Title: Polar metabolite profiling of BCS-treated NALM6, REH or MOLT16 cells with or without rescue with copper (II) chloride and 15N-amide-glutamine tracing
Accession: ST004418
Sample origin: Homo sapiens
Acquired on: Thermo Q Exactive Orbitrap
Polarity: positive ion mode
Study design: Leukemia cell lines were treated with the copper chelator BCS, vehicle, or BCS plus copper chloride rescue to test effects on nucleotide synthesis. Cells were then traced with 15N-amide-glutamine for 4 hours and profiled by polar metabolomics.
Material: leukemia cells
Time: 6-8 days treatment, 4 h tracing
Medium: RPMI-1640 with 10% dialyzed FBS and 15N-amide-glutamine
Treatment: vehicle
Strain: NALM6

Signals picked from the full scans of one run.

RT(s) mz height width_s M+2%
564 131.082 1.7e5 13 -
564 138.066 1.6e5 12 -
564 193.109 1.6e5 9 -
564 155.082 1.5e5 13 -
564 153.077 1.5e5 12 -
564 284.028 1.5e5 15 -
564 181.109 1.5e5 7 -
564 145.097 1.4e5 12 -
564 274.091 1.4e5 23 -
564 460.202 1.3e5 12 -
564 165.077 1.2e5 12 -
564 260.113 1.2e5 13 -
564 132.102 1.2e5 31 -
564 275.086 1.2e5 9 -
564 164.082 1.1e5 10 -
564 145.061 1.1e5 13 -
564 167.045 1.1e5 19 -
564 760.577 9.7e4 9 -
564 285.093 9.5e4 9 -
564 277.102 9.1e4 10 -
564 377.165 7.4e4 6 -
564 338.085 6.3e4 12 -
566 95.013 6.8e5 18 -
566 88.039 6.3e5 12 -
566 74.024 4.8e5 15 -
566 313.010 4.1e5 19 -
566 164.055 1.4e5 10 -
566 179.045 1.3e5 12 -
566 102.128 1.3e5 12 -
566 100.076 1.2e5 26 -
566 251.185 1.1e5 10 -
566 139.050 1.1e5 16 -
566 271.092 1.0e5 7 -
566 317.077 9.7e4 9 -
566 150.128 8.3e4 12 -
566 70.029 8.1e4 10 -
566 415.063 8.1e4 10 -
566 147.029 7.7e4 10 -
566 309.226 7.4e4 15 -
567 377.086 6.2e5 15 -
567 276.070 5.8e5 13 -
567 86.060 4.8e5 9 -
567 743.087 4.4e5 7 -
567 276.997 4.4e5 13 -
567 375.039 4.3e5 19 -
567 365.104 4.1e5 15 -
567 237.006 3.8e5 12 -
567 215.066 3.6e5 16 -
567 666.132 3.3e5 13 -
567 146.045 3.2e5 34 -
567 204.044 3.2e5 15 -
567 255.016 3.2e5 15 -
567 157.061 3.0e5 12 -
567 173.056 2.8e5 13 -
567 492.114 2.7e5 13 -
567 230.027 2.6e5 7 -
567 227.066 2.5e5 13 -
567 214.032 2.4e5 18 -
567 144.982 2.4e5 26 -
567 447.104 2.4e5 9 -
567 416.060 2.0e5 9 -
567 329.046 2.0e5 10 -
567 255.058 2.0e5 6 -
567 218.066 2.0e5 16 -
567 416.065 1.9e5 15 -
567 150.027 1.8e5 31 -
567 248.076 1.8e5 16 -
567 435.019 1.7e5 16 -
567 190.050 1.7e5 15 -
567 318.080 1.6e5 16 -
567 340.085 1.6e5 13 -
567 456.059 1.6e5 13 -
567 320.059 1.5e5 7 -
567 308.096 1.4e5 10 -
567 271.984 1.4e5 22 -
567 291.081 1.3e5 9 -
567 375.051 1.3e5 16 -
567 270.053 1.3e5 18 -
567 319.062 1.3e5 12 -
567 398.015 1.2e5 9 -
567 234.060 1.2e5 13 -
567 239.138 1.2e5 16 -
567 111.008 1.1e5 16 -
567 347.057 1.1e5 10 -
567 189.087 1.0e5 10 -
567 304.064 9.8e4 9 -
567 289.054 8.8e4 13 -
567 115.050 8.7e4 22 -
567 167.034 8.0e4 13 -
567 157.134 7.4e4 12 -
568 158.154 5.6e5 12 -
568 399.011 5.6e5 12 -
568 160.061 5.2e5 12 -
568 257.076 4.6e5 9 -
568 178.071 4.5e5 12 -
568 87.044 3.9e5 9 -
568 393.102 3.8e5 12 -
568 537.042 3.7e5 10 -
568 293.097 3.6e5 12 -
568 190.071 3.2e5 9 -
